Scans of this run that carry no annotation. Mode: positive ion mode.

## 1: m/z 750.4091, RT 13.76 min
TOP (70-100%): 709.3805
MID (10-30%): 693.3419, 710.3906, 711.3844
LOW (0-10%): 170.9728, 210.1326, 219.0986, 220.0866, 256.9662, 257.9991, 284.0410, 317.0405, 331.1487, 332.1465, 333.0669, 351.0730, 387.1977, 388.2144, 471.1435, 473.1573, 487.1726, 489.1857, 491.1923, 529.4960, 555.2104, 633.4316, 653.3191, 656.3460, 677.3267, 694.3528, 695.3501, 696.3502, 709.5729, 712.3788, 713.3060, 713.3948

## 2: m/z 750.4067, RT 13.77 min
TOP (70-100%): 709.3795
HIGH (30-70%): 710.3834, 711.3848
MID (10-30%): 712.3771
LOW (0-10%): 168.0382, 219.0908, 220.0959, 250.1681, 281.2304, 282.0738, 315.0530, 331.1440, 387.2096, 409.2279, 445.1542, 449.1345, 471.1525, 489.1586, 489.1978, 503.1664, 505.1949, 521.2200, 560.2770, 630.4321, 639.3318, 693.3533, 694.3493, 695.3397, 696.3451, 696.3790, 697.3823, 709.2931, 710.2777, 710.6234, 713.3841, 747.4963

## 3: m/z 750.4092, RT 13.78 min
TOP (70-100%): 709.3821
HIGH (30-70%): 710.3840, 711.3815
MID (10-30%): 693.3486, 712.3856
LOW (0-10%): 191.1409, 204.0697, 213.1322, 251.0861, 329.2061, 331.1470, 342.7731, 387.2074, 431.1337, 451.1593, 457.4088, 473.1528, 487.1807, 488.1849, 489.1735, 505.1922, 631.4339, 637.2797, 639.2819, 654.3071, 655.3105, 677.3093, 694.3553, 695.3418, 697.3513, 710.7826, 710.9517, 712.4471, 713.3909, 731.7335, 750.4013

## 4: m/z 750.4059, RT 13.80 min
TOP (70-100%): 709.3819
HIGH (30-70%): 710.3823, 711.3806
MID (10-30%): 712.3863
LOW (0-10%): 193.0883, 219.0982, 269.0900, 315.0549, 317.0372, 331.1450, 332.1499, 333.0666, 387.2167, 409.2245, 413.0521, 431.1206, 447.1529, 487.1640, 487.1891, 505.1820, 575.3538, 637.2912, 678.3173, 693.3506, 694.3512, 695.3505, 696.3489, 697.3588, 709.5058, 710.1144, 710.2885, 711.2856, 713.3870, 750.4044

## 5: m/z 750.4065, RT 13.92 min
TOP (70-100%): 709.3806
HIGH (30-70%): 710.3848, 711.3779
MID (10-30%): 693.3495, 712.3875
LOW (0-10%): 147.1169, 173.1327, 173.9843, 175.0816, 185.1212, 235.1189, 236.9846, 271.0710, 281.0997, 315.0606, 318.0700, 331.1540, 333.0668, 333.0939, 387.2091, 406.1631, 431.1164, 447.1707, 473.1510, 487.1907, 489.1844, 523.2167, 614.4177, 634.4427, 693.7169, 694.3499, 695.3475, 696.3583, 713.3935, 747.5236, 750.4108

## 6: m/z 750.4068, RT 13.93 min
TOP (70-100%): 709.3802
HIGH (30-70%): 710.3864, 711.3865
MID (10-30%): 712.3836
LOW (0-10%): 169.1055, 191.1437, 207.1207, 255.1124, 313.1362, 315.0542, 330.9843, 331.1458, 353.0966, 387.2098, 446.1448, 449.1440, 471.1535, 487.1815, 488.9221, 493.3744, 505.1865, 631.4257, 653.3203, 655.3236, 669.3894, 679.3236, 693.3516, 694.3666, 695.0381, 695.2787, 695.3519, 696.3505, 710.3138, 713.3923, 747.1516, 750.4012

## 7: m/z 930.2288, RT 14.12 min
TOP (70-100%): 930.2200
MID (10-30%): 169.0554, 197.0773, 223.0772, 225.0468, 267.0040, 281.0543, 298.0774, 341.0190, 343.0972, 355.0656, 357.0807, 371.0979, 372.0938, 409.3157, 445.1119, 447.1096
LOW (0-10%): 208.0314, 231.0335, 253.9643, 284.9954, 297.0871, 299.0569, 326.9657, 343.0090, 354.9494, 359.0248, 360.0371, 369.1792, 373.0743, 389.1494, 431.0952, 505.1033, 522.1620, 599.7041, 784.4193

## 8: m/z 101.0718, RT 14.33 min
TOP (70-100%): 101.0710
MID (10-30%): 100.0719
LOW (0-10%): 100.0481, 101.1667

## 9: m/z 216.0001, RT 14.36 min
TOP (70-100%): 87.9756, 173.9883
MID (10-30%): 176.9897, 202.9999
LOW (0-10%): 80.9493, 90.9838, 125.0904, 134.0716, 151.9942, 152.0493, 153.9338, 158.9641, 160.9680, 161.9685, 175.9848, 181.1126, 184.8912, 193.0026, 193.9925, 202.9299, 206.0427

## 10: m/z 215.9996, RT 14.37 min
TOP (70-100%): 173.9910
HIGH (30-70%): 87.9766
MID (10-30%): 215.9976
LOW (0-10%): 80.9471, 115.9663, 133.9319, 147.0773, 148.9340, 172.9927, 174.1045, 181.0993, 191.9979, 192.9383, 193.0024, 213.1448

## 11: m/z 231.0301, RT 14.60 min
TOP (70-100%): 171.9953
HIGH (30-70%): 148.9775
MID (10-30%): 150.9753, 158.9742, 173.9886, 231.0303
LOW (0-10%): 146.0887, 148.9345, 149.9295, 150.9549, 160.9725, 172.9968, 174.0689, 189.0206, 190.9995, 191.0198, 201.0338, 206.0166, 207.0250, 207.8805, 214.1072, 219.0125

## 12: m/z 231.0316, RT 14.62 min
TOP (70-100%): 148.9761, 171.9948
MID (10-30%): 150.9785, 158.9714, 172.9942, 173.0804, 173.9963, 181.0042, 189.0207, 207.0043, 231.0331
LOW (0-10%): 144.9749, 162.9946, 184.8820, 186.0047, 188.9998, 197.8833, 207.8742, 209.0195, 221.0342

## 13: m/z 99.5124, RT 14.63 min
TOP (70-100%): 88.0050, 97.0094
MID (10-30%): 78.9985, 89.0025, 92.9481

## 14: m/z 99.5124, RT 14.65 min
TOP (70-100%): 97.0099
HIGH (30-70%): 88.0040
MID (10-30%): 78.9995, 89.0028, 98.0072
LOW (0-10%): 74.9419, 79.9941, 84.9932, 92.9479, 92.9999

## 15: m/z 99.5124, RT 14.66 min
TOP (70-100%): 97.0090
HIGH (30-70%): 88.0046
MID (10-30%): 78.9989, 89.0032, 98.0058
LOW (0-10%): 74.9379, 81.9297, 83.9896, 87.0074, 94.0003, 97.9269

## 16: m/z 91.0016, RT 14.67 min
TOP (70-100%): 88.0042
HIGH (30-70%): 89.0031
MID (10-30%): 78.9989, 79.9969
LOW (0-10%): 83.9993, 84.9962, 87.0039

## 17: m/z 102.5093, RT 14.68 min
TOP (70-100%): 79.0193, 88.0239, 91.0005
MID (10-30%): 81.9983, 92.0013, 97.0241, 99.0083
LOW (0-10%): 82.9878, 85.9906, 94.0117, 94.9519, 98.0270, 100.0101, 101.0013

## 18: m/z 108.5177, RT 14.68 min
TOP (70-100%): 87.0046, 98.0141
MID (10-30%): 77.9943, 78.0083, 78.9985, 80.9327, 82.9948, 86.0078, 89.0031, 96.0096, 98.9447

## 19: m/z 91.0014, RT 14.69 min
TOP (70-100%): 88.0044
MID (10-30%): 78.9993, 89.0013
LOW (0-10%): 79.9927, 89.0257, 91.0027

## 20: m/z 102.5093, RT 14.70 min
TOP (70-100%): 79.0181, 88.0230
MID (10-30%): 81.9953, 91.0012, 97.0281, 100.0066
LOW (0-10%): 80.0169, 80.0362, 84.9427, 85.0065, 85.9936, 87.9407, 92.0002, 92.9975

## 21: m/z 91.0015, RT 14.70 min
TOP (70-100%): 88.0047
HIGH (30-70%): 89.0033
MID (10-30%): 85.0235, 86.9981
LOW (0-10%): 75.9482, 78.9971, 84.9967

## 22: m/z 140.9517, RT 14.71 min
TOP (70-100%): 140.9516
MID (10-30%): 98.9730, 116.9858
LOW (0-10%): 89.9345, 96.9700, 98.8977, 100.8965, 106.9399, 108.9620, 111.9387, 112.9671, 113.9549, 114.0421, 116.9248, 117.9336, 118.9368, 118.9676, 125.9377, 127.9425, 128.9633, 129.9578, 131.9547, 131.9691, 132.9602

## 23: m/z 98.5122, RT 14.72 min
TOP (70-100%): 87.0057
HIGH (30-70%): 88.0062, 96.0096, 97.0101
MID (10-30%): 86.0070, 90.9442
LOW (0-10%): 77.9987, 89.0047, 91.9889, 95.0085

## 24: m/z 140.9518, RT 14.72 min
TOP (70-100%): 140.9514
MID (10-30%): 98.9731, 112.9549, 113.9621, 131.9482
LOW (0-10%): 82.0282, 83.9316, 88.9239, 96.9716, 98.8935, 100.9374, 101.9475, 111.9487, 113.9120, 114.9822, 117.9492, 128.9529, 129.9558, 129.9796, 130.9673, 131.9123, 131.9727, 133.9313, 134.9995

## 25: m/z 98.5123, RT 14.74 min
TOP (70-100%): 87.0039
HIGH (30-70%): 96.0092
MID (10-30%): 86.0059, 88.0038
LOW (0-10%): 77.9950, 78.9977, 79.0182, 82.9998, 88.0241, 89.9391, 89.9747, 97.0079

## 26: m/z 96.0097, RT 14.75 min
TOP (70-100%): 92.9986
MID (10-30%): 83.5381, 83.9964, 92.5003
LOW (0-10%): 83.4938, 93.9987

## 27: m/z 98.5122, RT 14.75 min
TOP (70-100%): 87.0044
MID (10-30%): 77.9998, 86.0073, 88.0053, 96.0100
LOW (0-10%): 82.9981, 90.0100, 90.9429, 93.0055, 95.0111, 97.0115

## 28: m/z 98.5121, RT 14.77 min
TOP (70-100%): 87.0040
HIGH (30-70%): 77.9988
MID (10-30%): 86.0066, 88.0057, 88.0239, 96.0098
LOW (0-10%): 82.9951, 90.9542, 92.0031, 96.0327, 97.0083

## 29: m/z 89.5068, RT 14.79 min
TOP (70-100%): 87.0041
MID (10-30%): 77.9983
LOW (0-10%): 77.9315, 82.9979, 86.0072, 87.9781

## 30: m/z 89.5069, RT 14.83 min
TOP (70-100%): 87.0041
MID (10-30%): 77.9984
LOW (0-10%): 77.0023, 82.9961, 86.0058, 87.1211, 88.0045

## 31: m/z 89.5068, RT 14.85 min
TOP (70-100%): 87.0043
MID (10-30%): 77.9992
LOW (0-10%): 79.0192, 82.9952, 83.9989, 86.0063, 88.0040

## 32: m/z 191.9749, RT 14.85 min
TOP (70-100%): 149.9510
HIGH (30-70%): 105.9624, 123.9605, 167.9626, 169.9598
MID (10-30%): 107.9577, 125.9739, 145.9775, 146.9780, 150.9522, 151.9462
LOW (0-10%): 84.9596, 121.9403, 130.9630, 135.0475, 170.9606, 171.9484

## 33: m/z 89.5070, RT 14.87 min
TOP (70-100%): 87.0041
MID (10-30%): 77.9986
LOW (0-10%): 76.9982, 78.9984, 82.9961, 86.0067

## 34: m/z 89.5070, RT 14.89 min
TOP (70-100%): 87.0042
MID (10-30%): 77.9986
LOW (0-10%): 77.0034, 82.9972, 86.0068, 88.0052

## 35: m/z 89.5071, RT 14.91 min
TOP (70-100%): 87.0042
MID (10-30%): 77.9989
LOW (0-10%): 86.0066, 88.0046

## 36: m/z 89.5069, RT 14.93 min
TOP (70-100%): 87.0043
MID (10-30%): 77.9990
LOW (0-10%): 77.0007, 79.0008, 82.9962, 86.0072, 88.0041

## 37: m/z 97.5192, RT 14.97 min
TOP (70-100%): 87.0045
MID (10-30%): 77.9995, 86.0068, 96.0091
LOW (0-10%): 78.9990, 79.9955, 82.9961, 85.0062, 88.0042, 90.9884, 95.0107

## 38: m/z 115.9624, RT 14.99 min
TOP (70-100%): 87.0046, 90.9479
HIGH (30-70%): 77.9986, 113.9651, 115.9648
MID (10-30%): 74.9408, 79.0016, 81.9974, 96.0085, 99.9503, 100.9440, 105.0154, 108.9535
LOW (0-10%): 79.9968, 82.9975, 88.9344, 91.9994, 92.9983, 97.9547, 97.9976, 102.9623, 107.9496, 110.9434, 111.9462, 111.9664, 113.9362

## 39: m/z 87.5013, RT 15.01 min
TOP (70-100%): 78.0004
MID (10-30%): 80.0000, 82.9977

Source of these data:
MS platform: maXis 4G
Run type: blank
Title: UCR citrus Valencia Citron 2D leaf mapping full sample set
